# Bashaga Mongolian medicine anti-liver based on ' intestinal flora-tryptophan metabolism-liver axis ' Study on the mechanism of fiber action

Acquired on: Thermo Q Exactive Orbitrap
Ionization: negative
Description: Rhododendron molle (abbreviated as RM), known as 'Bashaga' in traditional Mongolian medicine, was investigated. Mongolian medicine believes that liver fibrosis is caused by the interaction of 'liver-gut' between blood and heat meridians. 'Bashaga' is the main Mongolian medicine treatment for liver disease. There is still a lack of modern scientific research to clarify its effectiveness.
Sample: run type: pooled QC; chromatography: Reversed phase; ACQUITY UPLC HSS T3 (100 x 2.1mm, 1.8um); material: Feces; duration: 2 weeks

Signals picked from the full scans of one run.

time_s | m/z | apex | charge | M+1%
537 | 475.3272 | 8.9e4 | - | -
537 | 524.1315 | 7.2e4 | - | -
537 | 526.1288 | 5.1e4 | - | -
537 | 399.2669 | 4.9e4 | - | -
537 | 313.1114 | 3.8e4 | - | -
537 | 234.1576 | 3.7e4 | - | -
537 | 131.0702 | 3.6e4 | - | -
537 | 262.8582 | 3.0e4 | - | -
537 | 145.9406 | 2.6e4 | - | -
537 | 148.9380 | 2.6e4 | - | -
539 | 473.3270 | 3.4e5 | - | -
539 | 215.8679 | 1.2e5 | - | -
539 | 541.3179 | 6.9e4 | - | -
539 | 225.8968 | 6.5e4 | - | -
539 | 242.8873 | 6.0e4 | - | -
539 | 390.1608 | 5.7e4 | - | -
539 | 324.8459 | 5.7e4 | - | -
539 | 472.8336 | 4.0e4 | - | -
539 | 353.8488 | 3.4e4 | - | -
539 | 337.8611 | 3.0e4 | - | -
539 | 389.9214 | 2.9e4 | - | -
539 | 189.8503 | 2.8e4 | - | -
539 | 326.8299 | 2.6e4 | - | -
539 | 155.8960 | 2.3e4 | - | -
541 | 401.2697 | 2.0e5 | - | -
541 | 125.8720 | 1.3e5 | - | -
541 | 457.3324 | 9.9e4 | - | -
541 | 489.3220 | 7.6e4 | - | -
541 | 157.8618 | 6.9e4 | - | -
541 | 252.9162 | 4.8e4 | - | -
541 | 334.8635 | 4.6e4 | - | -
541 | 161.8489 | 4.1e4 | - | -
541 | 506.3408 | 3.6e4 | - | -
541 | 340.8544 | 3.6e4 | - | -
541 | 335.8621 | 3.3e4 | - | -
541 | 163.8460 | 3.1e4 | - | -
541 | 212.8841 | 2.7e4 | - | -
541 | 122.0235 | 2.4e4 | - | -
541 | 200.8506 | 2.3e4 | - | -
543 | 100.9323 | 5.1e5 | - | -
543 | 458.0852 | 3.5e5 | - | -
543 | 469.3323 | 3.2e5 | - | -
543 | 460.0820 | 3.1e5 | - | -
543 | 426.1715 | 3.1e5 | 1 | 34
543 | 325.2748 | 1.5e5 | - | -
543 | 535.4005 | 8.5e4 | - | -
543 | 513.3200 | 7.7e4 | - | -
543 | 627.4836 | 6.2e4 | - | -
543 | 537.2443 | 4.8e4 | - | -
545 | 375.2904 | 4.4e5 | - | -
545 | 443.1737 | 3.0e5 | - | -
545 | 467.3150 | 2.4e5 | 1 | 38
545 | 445.1739 | 2.1e5 | - | -
545 | 482.1463 | 1.7e5 | - | -
545 | 473.3635 | 1.2e5 | 1 | 26
545 | 479.1545 | 9.8e4 | - | -
545 | 471.3106 | 4.4e4 | - | -
545 | 569.1815 | 3.4e4 | - | -
545 | 191.9279 | 2.7e4 | - | -
547 | 494.3337 | 3.9e5 | - | -
547 | 452.2782 | 2.2e5 | 1 | 28
547 | 532.3015 | 1.6e5 | - | -
547 | 437.3270 | 1.0e5 | - | -
547 | 326.9033 | 9.4e4 | - | -
547 | 148.9177 | 8.2e4 | - | -
547 | 573.4157 | 6.4e4 | - | -
547 | 121.9428 | 5.4e4 | - | -
547 | 519.0722 | 4.8e4 | - | -
547 | 146.9597 | 4.5e4 | - | -
547 | 714.4703 | 4.3e4 | - | -
547 | 517.0759 | 4.3e4 | - | -
547 | 191.9313 | 4.2e4 | - | -
550 | 557.2938 | 4.7e5 | - | -
550 | 150.8884 | 4.2e5 | - | -
550 | 336.8586 | 3.6e5 | - | -
550 | 466.3310 | 3.4e5 | 1 | 26
550 | 618.2099 | 3.2e5 | 1 | 47
550 | 218.8758 | 3.2e5 | - | -
550 | 118.8984 | 2.4e5 | - | -
550 | 194.9051 | 1.7e5 | - | -
550 | 589.3027 | 1.4e5 | - | -
550 | 138.8888 | 1.4e5 | - | -
550 | 116.9298 | 1.3e5 | - | -
550 | 592.2621 | 1.2e5 | 1 | 30
550 | 321.2434 | 1.1e5 | - | -
550 | 152.8854 | 1.1e5 | - | -
550 | 258.9157 | 9.6e4 | - | -
550 | 120.8954 | 9.4e4 | - | -
550 | 622.2030 | 9.4e4 | - | -
550 | 148.9691 | 8.9e4 | - | -
550 | 167.8357 | 8.7e4 | - | -
550 | 220.8724 | 8.6e4 | - | -
550 | 169.8329 | 8.5e4 | - | -
550 | 609.2521 | 8.4e4 | - | -
550 | 213.8825 | 8.0e4 | - | -
550 | 187.9280 | 5.5e4 | - | -
550 | 147.9618 | 5.4e4 | - | -
550 | 425.2696 | 4.7e4 | - | -
550 | 643.4206 | 4.7e4 | - | -
550 | 349.8669 | 4.3e4 | - | -
550 | 190.8581 | 4.3e4 | - | -
550 | 207.1020 | 3.8e4 | - | -
550 | 143.8672 | 3.5e4 | - | -
550 | 157.9302 | 3.4e4 | - | -
552 | 612.3148 | 8.0e4 | 1 | 32
552 | 571.3998 | 7.5e4 | - | -
552 | 194.9235 | 7.1e4 | - | -
552 | 568.3347 | 7.0e4 | - | -
552 | 463.3430 | 6.9e4 | - | -
552 | 137.0093 | 2.9e4 | - | -
552 | 420.8412 | 2.7e4 | - | -
552 | 102.9322 | 2.5e4 | - | -
554 | 594.3773 | 3.4e5 | - | -
554 | 538.3230 | 3.1e5 | - | -
554 | 511.3043 | 1.5e5 | - | -
554 | 531.3758 | 8.2e4 | - | -
554 | 475.3275 | 7.8e4 | - | -
554 | 429.3011 | 6.4e4 | - | -
554 | 543.3332 | 5.8e4 | - | -
554 | 611.3670 | 4.5e4 | - | -
556 | 440.1188 | 3.0e5 | - | -
556 | 459.3115 | 2.0e5 | 1 | 33
556 | 106.0397 | 1.8e5 | - | -
556 | 442.1156 | 1.7e5 | - | -
556 | 621.4004 | 1.6e5 | - | -
556 | 415.1793 | 1.0e5 | - | -
556 | 671.3639 | 9.6e4 | - | -
556 | 564.3385 | 8.2e4 | - | -
556 | 450.1478 | 7.6e4 | - | -
556 | 537.3199 | 6.5e4 | - | -
556 | 232.9313 | 2.4e4 | - | -
558 | 427.2853 | 2.1e5 | - | -
558 | 283.2277 | 1.4e5 | 1 | 24
558 | 605.4420 | 1.0e5 | 1 | 47
558 | 129.9351 | 8.7e4 | - | -
558 | 521.2940 | 6.5e4 | 1 | 37
558 | 229.9156 | 4.4e4 | - | -
558 | 242.8872 | 4.0e4 | - | -
558 | 295.7361 | 4.0e4 | - | -
558 | 209.8332 | 3.9e4 | - | -
558 | 165.8934 | 3.8e4 | - | -
558 | 781.5613 | 3.8e4 | - | -
558 | 527.3030 | 3.4e4 | - | -
558 | 417.3008 | 3.1e4 | - | -
558 | 234.8555 | 3.0e4 | - | -
558 | 389.9215 | 2.5e4 | - | -
558 | 407.2569 | 2.3e4 | - | -
560 | 215.8679 | 1.2e5 | - | -
560 | 127.8690 | 7.6e4 | - | -
560 | 615.3143 | 4.9e4 | - | -
560 | 481.3534 | 4.4e4 | - | -
560 | 316.7784 | 3.5e4 | - | -
560 | 482.7890 | 3.4e4 | - | -
560 | 252.9162 | 3.1e4 | - | -
560 | 404.8459 | 2.4e4 | - | -
563 | 413.3061 | 3.2e5 | - | -
563 | 207.8361 | 1.3e5 | - | -
563 | 125.8719 | 9.7e4 | - | -
563 | 447.3481 | 8.2e4 | - | -
563 | 217.8650 | 7.3e4 | - | -
563 | 521.3118 | 6.5e4 | - | -
563 | 124.8899 | 6.2e4 | - | -
563 | 201.8583 | 4.7e4 | - | -
563 | 163.8459 | 3.5e4 | - | -
563 | 246.8637 | 3.1e4 | - | -
563 | 244.0040 | 2.8e4 | - | -
563 | 159.8590 | 2.7e4 | - | -
563 | 494.7893 | 2.7e4 | - | -
563 | 147.9409 | 2.7e4 | - | -
564 | 356.2806 | 2.4e5 | - | -
564 | 173.9252 | 1.7e5 | - | -
564 | 163.8964 | 1.0e5 | - | -
564 | 512.3054 | 7.6e4 | - | -
564 | 435.3118 | 6.9e4 | - | -
564 | 312.8360 | 6.6e4 | - | -
564 | 490.3303 | 5.1e4 | - | -
564 | 313.2749 | 4.6e4 | - | -
564 | 174.8630 | 3.2e4 | - | -
564 | 343.8934 | 3.1e4 | - | -
564 | 160.9345 | 2.8e4 | - | -
564 | 198.8637 | 2.7e4 | - | -
566 | 471.3473 | 1.4e5 | - | -
566 | 425.2828 | 4.9e4 | - | -
566 | 119.9063 | 4.7e4 | - | -
568 | 455.3166 | 3.3e5 | 1 | 39
568 | 433.3321 | 3.1e5 | 1 | 24
568 | 719.5093 | 2.9e5 | - | -
568 | 397.1686 | 2.0e5 | - | -
568 | 593.3695 | 1.4e5 | - | -
568 | 496.3279 | 9.0e4 | - | -
568 | 523.3078 | 5.4e4 | 1 | 34
568 | 270.7785 | 4.2e4 | - | -
568 | 347.2590 | 3.8e4 | - | -
568 | 257.8564 | 3.1e4 | - | -
568 | 465.2311 | 2.9e4 | - | -
570 | 473.2884 | 4.2e5 | - | -
570 | 427.2824 | 3.7e5 | 1 | 27
570 | 498.1921 | 2.5e5 | - | -
570 | 490.2787 | 2.5e5 | - | -
570 | 451.2003 | 2.4e5 | - | -
570 | 436.1919 | 2.4e5 | 1 | 31
570 | 468.2965 | 2.0e5 | - | -
570 | 518.1046 | 1.2e5 | - | -
570 | 479.2835 | 1.1e5 | 1 | 26
570 | 552.3669 | 5.5e4 | - | -
570 | 482.1288 | 4.4e4 | - | -
572 | 514.1110 | 4.7e5 | 1 | 28
572 | 471.3107 | 4.3e5 | 1 | 27
572 | 537.3197 | 3.0e5 | 1 | 27
572 | 452.1874 | 2.8e5 | - | -
572 | 488.1637 | 2.5e5 | - | -
572 | 469.1896 | 2.1e5 | - | -
572 | 118.9256 | 2.1e5 | - | -
572 | 499.3100 | 2.0e5 | 1 | 36
572 | 553.1197 | 1.5e5 | - | -
572 | 490.1601 | 1.1e5 | - | -
572 | 501.3429 | 1.0e5 | - | -
572 | 451.1796 | 6.6e4 | - | -
572 | 519.2785 | 6.4e4 | - | -
572 | 443.2787 | 4.9e4 | - | -
572 | 116.9229 | 4.4e4 | - | -
572 | 505.1534 | 4.2e4 | - | -
572 | 127.0137 | 3.2e4 | - | -
572 | 671.2138 | 3.0e4 | - | -
572 | 102.9322 | 2.8e4 | - | -
575 | 498.3440 | 2.9e5 | 1 | 31
575 | 118.8984 | 2.4e5 | - | -
575 | 425.3636 | 2.2e5 | 1 | 29
575 | 216.8800 | 1.9e5 | - | -
575 | 365.2369 | 1.7e5 | - | -
575 | 497.3275 | 1.4e5 | - | -
575 | 138.8889 | 1.3e5 | - | -
575 | 444.3117 | 1.3e5 | - | -
575 | 639.2757 | 8.7e4 | - | -
575 | 120.8955 | 8.1e4 | - | -
575 | 457.3323 | 7.4e4 | - | -
575 | 321.0435 | 6.9e4 | - | -
575 | 525.2888 | 6.9e4 | 1 | 47
575 | 382.2959 | 6.6e4 | - | -
575 | 415.2849 | 6.4e4 | - | -
575 | 551.3047 | 5.9e4 | - | -
575 | 603.4263 | 5.7e4 | 1 | 60
575 | 447.3113 | 5.6e4 | - | -
575 | 169.8329 | 4.6e4 | - | -
575 | 178.8391 | 4.1e4 | - | -
575 | 189.8607 | 4.0e4 | - | -
575 | 330.8992 | 3.3e4 | - | -
575 | 134.9350 | 3.2e4 | - | -
575 | 251.0923 | 2.6e4 | - | -
577 | 150.8885 | 2.6e5 | - | -
577 | 471.3254 | 1.0e5 | - | -
577 | 394.8904 | 9.7e4 | - | -
577 | 152.8856 | 9.7e4 | - | -
577 | 535.2733 | 6.0e4 | - | -
577 | 260.9162 | 5.0e4 | - | -
577 | 146.9604 | 3.1e4 | - | -
579 | 406.1451 | 4.9e5 | 1 | 26
579 | 462.1203 | 4.8e5 | 1 | 25
579 | 371.1529 | 3.9e5 | 1 | 28
579 | 518.3727 | 3.8e5 | - | -
579 | 356.2053 | 3.4e5 | - | -
579 | 113.9250 | 3.1e5 | - | -
579 | 528.4015 | 2.7e5 | - | -
579 | 375.1481 | 1.8e5 | - | -
579 | 438.0588 | 1.8e5 | - | -
579 | 393.1375 | 1.7e5 | - | -
579 | 354.1503 | 1.5e5 | - | -
579 | 461.3272 | 1.5e5 | 1 | 40
579 | 422.1404 | 1.3e5 | - | -
579 | 520.3694 | 1.3e5 | - | -
579 | 407.2025 | 1.1e5 | - | -
579 | 459.3484 | 7.2e4 | - | -
579 | 387.2905 | 3.1e4 | - | -
581 | 607.4578 | 4.5e5 | 1 | 30
581 | 481.2994 | 2.5e5 | 1 | 33
581 | 451.3792 | 2.1e5 | 1 | 30
581 | 507.2724 | 2.0e5 | 1 | 23
581 | 440.0558 | 1.5e5 | - | -
581 | 639.4836 | 6.9e4 | 1 | 24
581 | 629.4392 | 6.7e4 | - | -
581 | 356.0471 | 6.3e4 | - | -
581 | 211.9138 | 3.9e4 | - | -
581 | 207.1021 | 3.0e4 | - | -
581 | 331.0251 | 2.6e4 | - | -
583 | 514.1111 | 3.2e5 | - | -
583 | 516.1081 | 2.8e5 | - | -
583 | 609.4731 | 1.5e5 | 1 | 52
583 | 353.2309 | 1.2e5 | - | -
583 | 535.3480 | 9.0e4 | 1 | 44
583 | 385.1687 | 7.2e4 | - | -
583 | 189.8502 | 4.7e4 | - | -
583 | 554.3819 | 4.7e4 | - | -
583 | 355.8493 | 2.9e4 | - | -
585 | 410.2734 | 1.2e5 | - | -
585 | 338.2701 | 8.8e4 | - | -
585 | 705.5303 | 5.9e4 | - | -
585 | 239.1286 | 4.2e4 | - | -
585 | 509.3846 | 4.2e4 | - | -
585 | 165.9080 | 3.2e4 | - | -
585 | 563.4313 | 3.0e4 | - | -
585 | 165.8935 | 2.5e4 | - | -
588 | 473.2907 | 2.2e5 | - | -
588 | 326.2699 | 2.0e5 | - | -
588 | 443.3173 | 4.9e4 | - | -
590 | 356.1297 | 5.0e5 | 1 | 17
590 | 346.1008 | 3.8e5 | - | -
590 | 412.1044 | 1.7e5 | - | -
590 | 339.1268 | 1.5e5 | - | -
590 | 323.2592 | 6.9e4 | - | -
590 | 115.9150 | 6.5e4 | - | -
590 | 415.3218 | 6.1e4 | - | -
590 | 508.3175 | 3.4e4 | - | -
590 | 525.3252 | 3.4e4 | - | -
590 | 426.8283 | 2.6e4 | - | -
592 | 509.2885 | 2.6e5 | 1 | 32
592 | 541.2261 | 1.8e5 | - | -
592 | 325.2173 | 1.8e5 | - | -
592 | 473.3634 | 1.5e5 | 1 | 29
592 | 463.2874 | 1.2e5 | - | -
592 | 565.3589 | 1.1e5 | 1 | 36
592 | 370.2959 | 4.4e4 | - | -
592 | 342.8547 | 2.6e4 | - | -
592 | 662.4751 | 2.6e4 | - | -
592 | 536.4040 | 2.5e4 | - | -
594 | 149.9934 | 2.1e5 | - | -
594 | 327.2904 | 1.7e5 | - | -
594 | 715.3902 | 1.2e5 | - | -
594 | 411.8810 | 5.6e4 | - | -
594 | 489.3583 | 3.5e4 | - | -
594 | 228.9045 | 3.2e4 | - | -
594 | 345.8939 | 3.0e4 | - | -
594 | 277.9062 | 3.0e4 | - | -
594 | 314.8787 | 2.7e4 | - | -
594 | 398.8864 | 2.7e4 | - | -
594 | 464.8786 | 2.7e4 | - | -
594 | 347.2231 | 2.4e4 | - | -
594 | 386.8621 | 2.4e4 | - | -
596 | 378.3014 | 3.0e5 | - | -
596 | 118.9256 | 2.0e5 | - | -
596 | 495.2785 | 1.7e5 | 1 | 35
596 | 507.3149 | 1.1e5 | - | -
596 | 129.9351 | 9.4e4 | - | -
596 | 215.8680 | 7.2e4 | - | -
596 | 537.2444 | 6.9e4 | - | -
596 | 119.9063 | 6.1e4 | - | -
596 | 163.9125 | 5.3e4 | - | -
596 | 236.8168 | 4.5e4 | - | -
596 | 299.2592 | 4.4e4 | - | -
596 | 275.9057 | 4.4e4 | - | -
596 | 363.9099 | 4.0e4 | - | -
596 | 554.2343 | 3.9e4 | - | -
596 | 358.8411 | 3.7e4 | - | -
596 | 219.8450 | 3.5e4 | - | -
596 | 171.9460 | 3.4e4 | - | -
596 | 703.5139 | 3.0e4 | - | -
596 | 420.8414 | 2.9e4 | - | -
596 | 235.8197 | 2.9e4 | - | -
596 | 367.9061 | 2.8e4 | - | -
596 | 202.8567 | 2.5e4 | - | -
596 | 200.8507 | 2.5e4 | - | -
596 | 221.8420 | 2.5e4 | - | -
596 | 588.4348 | 2.4e4 | - | -
596 | 119.8986 | 2.4e4 | - | -
598 | 112.9843 | 4.9e5 | - | -
598 | 132.9223 | 4.4e5 | - | -
598 | 511.3097 | 3.2e5 | 1 | 35
598 | 705.5306 | 2.3e5 | 1 | 50
598 | 431.3164 | 1.9e5 | 1 | 36
598 | 475.3426 | 1.4e5 | - | -
598 | 209.9184 | 9.9e4 | - | -
598 | 366.3013 | 6.5e4 | - | -
598 | 543.3358 | 5.7e4 | - | -
598 | 323.8131 | 5.0e4 | - | -
598 | 698.9091 | 3.6e4 | - | -
598 | 218.8527 | 3.5e4 | - | -
598 | 111.0187 | 3.2e4 | - | -
598 | 230.9009 | 3.1e4 | - | -
598 | 100.9245 | 2.8e4 | - | -
598 | 163.0027 | 2.6e4 | - | -
598 | 299.9186 | 2.5e4 | - | -
598 | 637.4674 | 2.3e4 | - | -
598 | 427.1785 | 2.3e4 | - | -
600 | 447.3477 | 1.4e5 | - | -
600 | 365.2306 | 1.0e5 | - | -
600 | 397.1687 | 5.1e4 | - | -
600 | 523.3093 | 4.8e4 | - | -
600 | 274.8854 | 4.0e4 | - | -
600 | 215.0012 | 3.8e4 | - | -
600 | 321.2196 | 3.6e4 | - | -
600 | 403.8520 | 2.9e4 | - | -
600 | 214.9530 | 2.9e4 | - | -
600 | 365.9108 | 2.6e4 | - | -
600 | 182.8993 | 2.5e4 | - | -
600 | 452.9226 | 2.4e4 | - | -
602 | 456.1612 | 2.7e5 | - | -
602 | 446.1319 | 2.1e5 | - | -
602 | 419.3177 | 9.9e4 | - | -
602 | 235.8435 | 6.0e4 | - | -
602 | 316.7786 | 4.4e4 | - | -
602 | 569.1820 | 3.4e4 | - | -
